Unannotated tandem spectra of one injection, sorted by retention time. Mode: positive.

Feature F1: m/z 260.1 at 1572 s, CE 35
243.1:4 242.1:33 140.0:5 99.0:4 97.9:100

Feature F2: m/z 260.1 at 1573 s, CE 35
242.2:35 99.0:6 97.9:100

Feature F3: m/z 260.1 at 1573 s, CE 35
243.2:5 242.1:38 99.1:6 98.0:100

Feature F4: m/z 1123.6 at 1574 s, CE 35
1107.7:5 1106.7:14 1105.7:24 1095.8:4 1067.7:19 1066.6:57 1065.6:100 995.6:4 994.6:8

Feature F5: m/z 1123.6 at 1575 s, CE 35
1107.8:5 1106.7:15 1105.7:22 1067.7:17 1066.6:63 1065.6:100 995.6:5 994.6:6

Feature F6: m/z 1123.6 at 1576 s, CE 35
1107.7:5 1106.7:14 1105.7:22 1067.7:19 1066.6:56 1065.6:100 995.6:4 994.5:7

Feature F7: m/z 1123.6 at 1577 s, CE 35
1107.7:5 1106.7:16 1105.7:21 1067.7:20 1066.6:62 1065.6:100 1037.6:4 995.6:5 994.6:6

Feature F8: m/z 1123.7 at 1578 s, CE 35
1107.8:5 1106.7:13 1105.6:22 1067.7:17 1066.7:60 1065.6:100 995.7:6 994.6:7

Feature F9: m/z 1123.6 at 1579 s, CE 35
1107.8:6 1106.6:15 1105.6:23 1067.6:18 1066.7:57 1065.6:100 995.6:4 994.6:7

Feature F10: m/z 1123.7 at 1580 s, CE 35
1107.8:5 1106.6:13 1105.6:24 1095.5:4 1067.6:19 1066.6:62 1065.6:100 995.6:5 994.6:6

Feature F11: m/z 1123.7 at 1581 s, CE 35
1107.8:4 1106.6:16 1105.6:24 1067.6:19 1066.6:59 1065.6:100 994.5:7

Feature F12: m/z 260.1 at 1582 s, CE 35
243.1:4 242.1:34 140.1:4 99.0:6 98.0:100

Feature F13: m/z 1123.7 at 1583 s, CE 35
1107.8:5 1106.7:16 1105.7:21 1067.7:20 1066.6:61 1065.7:100 994.6:6

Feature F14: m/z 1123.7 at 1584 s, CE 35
1107.7:5 1106.6:16 1105.6:24 1095.7:4 1067.6:19 1066.6:65 1065.6:100 995.6:5 994.5:9

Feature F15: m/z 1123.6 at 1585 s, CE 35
1107.7:6 1106.6:14 1105.6:22 1067.7:21 1066.6:62 1065.6:100 995.5:5 994.6:7

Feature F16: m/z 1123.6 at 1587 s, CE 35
1107.7:6 1106.7:13 1105.7:22 1067.6:16 1066.6:54 1065.7:100 994.6:7

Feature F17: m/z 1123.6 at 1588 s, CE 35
1107.8:6 1106.6:17 1105.6:24 1067.7:19 1066.6:58 1065.6:100 995.6:5 994.6:8

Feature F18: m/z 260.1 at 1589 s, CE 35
243.3:5 242.2:32 99.0:6 98.0:100

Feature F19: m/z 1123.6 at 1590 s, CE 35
1107.8:6 1106.6:15 1105.6:20 1067.7:21 1066.6:68 1065.6:100 995.6:6 994.7:6

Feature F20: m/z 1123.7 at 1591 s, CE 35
1107.6:6 1106.7:14 1105.7:22 1067.7:21 1066.6:59 1065.6:100 995.6:5 994.6:6

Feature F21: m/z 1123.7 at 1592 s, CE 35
1107.8:5 1106.7:16 1105.7:26 1067.6:20 1066.7:61 1065.7:100 995.6:6 994.6:8

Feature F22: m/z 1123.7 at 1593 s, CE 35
1106.7:13 1105.7:24 1067.6:19 1066.6:61 1065.6:100 995.6:5 994.6:7

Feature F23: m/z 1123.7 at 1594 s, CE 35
1107.7:4 1106.7:14 1105.7:21 1067.7:15 1066.6:55 1065.7:100 994.7:7

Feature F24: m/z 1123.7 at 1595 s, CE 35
1107.8:5 1106.6:15 1105.7:20 1067.7:19 1066.6:59 1065.6:100 995.6:4 994.6:7

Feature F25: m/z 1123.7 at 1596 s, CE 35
1107.7:5 1106.7:12 1105.7:21 1067.7:20 1066.6:64 1065.6:100 995.6:4 994.6:7

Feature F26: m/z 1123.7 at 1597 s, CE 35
1107.7:6 1106.6:16 1105.6:26 1067.7:18 1066.6:62 1065.6:100 1037.7:5 995.6:4 994.5:6

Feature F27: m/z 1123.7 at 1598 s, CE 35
1107.7:5 1106.6:13 1105.7:24 1067.7:19 1066.6:61 1065.6:100 994.5:6

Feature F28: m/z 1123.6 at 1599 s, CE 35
1107.8:5 1106.7:15 1105.7:23 1067.7:18 1066.6:58 1065.6:100 994.5:8

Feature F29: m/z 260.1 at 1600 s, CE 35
243.2:4 242.1:36 99.0:5 98.0:100

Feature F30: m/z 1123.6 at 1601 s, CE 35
1107.7:5 1106.7:14 1105.6:25 1067.6:19 1066.6:62 1065.6:100 994.5:8

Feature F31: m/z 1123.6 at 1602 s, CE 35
1107.8:6 1106.6:14 1105.7:24 1067.7:18 1066.6:60 1065.6:100 995.7:6 994.6:7

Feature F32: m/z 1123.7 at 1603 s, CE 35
1107.8:7 1106.7:14 1105.6:25 1067.7:18 1066.7:59 1065.6:100 995.6:5 994.6:6

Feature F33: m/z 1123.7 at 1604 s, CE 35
1107.7:7 1106.7:15 1105.7:20 1067.6:16 1066.6:61 1065.6:100 1038.6:5 995.7:5 994.7:7

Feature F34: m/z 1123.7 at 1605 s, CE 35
1107.8:4 1106.7:16 1105.6:23 1095.6:4 1067.7:20 1066.6:63 1065.6:100 995.6:5 994.6:8

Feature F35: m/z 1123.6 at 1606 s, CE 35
1107.7:4 1106.7:14 1105.6:21 1067.7:21 1066.6:58 1065.6:100 995.5:4 994.6:7

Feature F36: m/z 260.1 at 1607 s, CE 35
242.1:35 140.1:4 99.0:6 98.0:100

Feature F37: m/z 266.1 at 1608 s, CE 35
249.1:100

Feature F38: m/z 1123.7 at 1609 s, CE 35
1107.7:6 1106.6:12 1105.7:22 1095.7:4 1067.7:17 1066.6:56 1065.6:100 1037.6:5 995.6:4 994.5:8

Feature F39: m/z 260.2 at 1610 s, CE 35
243.2:4 242.1:35 99.1:6 98.1:100

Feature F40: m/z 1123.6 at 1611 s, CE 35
1107.6:5 1106.7:16 1105.6:23 1067.7:18 1066.7:64 1065.6:100 994.5:7

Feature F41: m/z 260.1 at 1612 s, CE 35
243.2:5 242.2:34 140.1:4 99.1:5 98.0:100

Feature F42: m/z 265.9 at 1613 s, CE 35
249.0:100

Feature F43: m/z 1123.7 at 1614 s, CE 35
1107.8:5 1106.7:15 1105.7:23 1067.8:16 1066.7:63 1065.7:100 995.7:4 994.5:7

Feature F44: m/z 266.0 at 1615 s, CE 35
249.1:100

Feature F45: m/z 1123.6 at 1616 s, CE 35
1107.8:6 1106.7:17 1105.6:23 1067.7:21 1066.6:65 1065.6:100 995.6:5 994.6:7

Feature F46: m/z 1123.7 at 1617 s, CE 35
1107.8:6 1106.7:15 1105.6:23 1067.7:23 1066.7:57 1065.6:100 1037.6:4 994.6:7

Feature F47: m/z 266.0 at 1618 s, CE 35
249.0:100

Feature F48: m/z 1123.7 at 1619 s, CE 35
1107.8:5 1106.7:16 1105.6:23 1095.6:4 1067.7:23 1066.6:67 1065.6:100 994.6:7

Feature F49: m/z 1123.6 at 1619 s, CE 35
1107.7:4 1106.6:14 1105.7:22 1067.7:20 1066.6:58 1065.6:100 995.6:5 994.6:7

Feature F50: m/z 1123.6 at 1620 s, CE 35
1107.7:7 1106.7:15 1105.6:26 1067.6:19 1066.6:65 1065.6:100 1038.8:4 995.7:5 994.6:7

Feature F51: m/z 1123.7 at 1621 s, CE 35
1107.7:5 1106.7:16 1105.6:24 1067.6:20 1066.6:66 1065.6:100 995.6:6 994.5:8

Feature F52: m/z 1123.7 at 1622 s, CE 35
1107.7:5 1106.7:15 1105.7:23 1067.6:21 1066.7:59 1065.7:100 995.6:5 994.6:6

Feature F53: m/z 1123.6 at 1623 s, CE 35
1107.7:5 1106.6:14 1105.6:22 1067.6:15 1066.6:58 1065.6:100 994.6:6

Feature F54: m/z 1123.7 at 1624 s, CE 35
1107.6:6 1106.6:17 1105.7:25 1095.6:5 1067.7:22 1066.6:60 1065.7:100 995.6:5 994.6:7

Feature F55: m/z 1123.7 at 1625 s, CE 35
1107.6:5 1106.7:16 1105.6:24 1067.7:19 1066.6:67 1065.6:100 995.6:4 994.6:6

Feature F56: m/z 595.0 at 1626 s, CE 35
434.2:8 433.1:100

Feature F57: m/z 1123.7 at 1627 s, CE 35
1107.7:5 1106.6:14 1105.6:22 1067.7:19 1066.6:57 1065.6:100 995.6:5 994.6:8

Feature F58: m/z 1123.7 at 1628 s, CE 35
1107.6:6 1106.7:16 1105.6:24 1067.8:17 1066.7:64 1065.6:100 995.7:5 994.6:7

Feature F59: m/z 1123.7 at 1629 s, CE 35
1107.7:5 1106.6:17 1105.6:23 1095.7:4 1067.7:18 1066.6:60 1065.6:100 995.7:4 994.6:9

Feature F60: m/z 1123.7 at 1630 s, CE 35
1107.7:5 1106.7:13 1105.6:22 1067.7:20 1066.6:58 1065.6:100 995.6:6 994.6:8

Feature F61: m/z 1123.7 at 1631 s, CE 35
1107.8:5 1106.7:16 1105.7:22 1067.7:20 1066.6:56 1065.6:100 995.6:5 994.6:6

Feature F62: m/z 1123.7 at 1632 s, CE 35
1107.7:4 1106.6:16 1105.7:25 1067.6:21 1066.7:55 1065.7:100 995.6:4 994.6:6

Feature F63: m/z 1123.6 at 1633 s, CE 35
1107.7:4 1106.7:15 1105.7:24 1067.7:17 1066.7:62 1065.6:100 1037.6:4 994.7:9

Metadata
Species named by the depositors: Lotus japonicus
Acquired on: LTQ-FT (Thermo Fisher Scientific)
Run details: tissue: flower; ecotype: MG-20; organism: Lotus japonicus
Study: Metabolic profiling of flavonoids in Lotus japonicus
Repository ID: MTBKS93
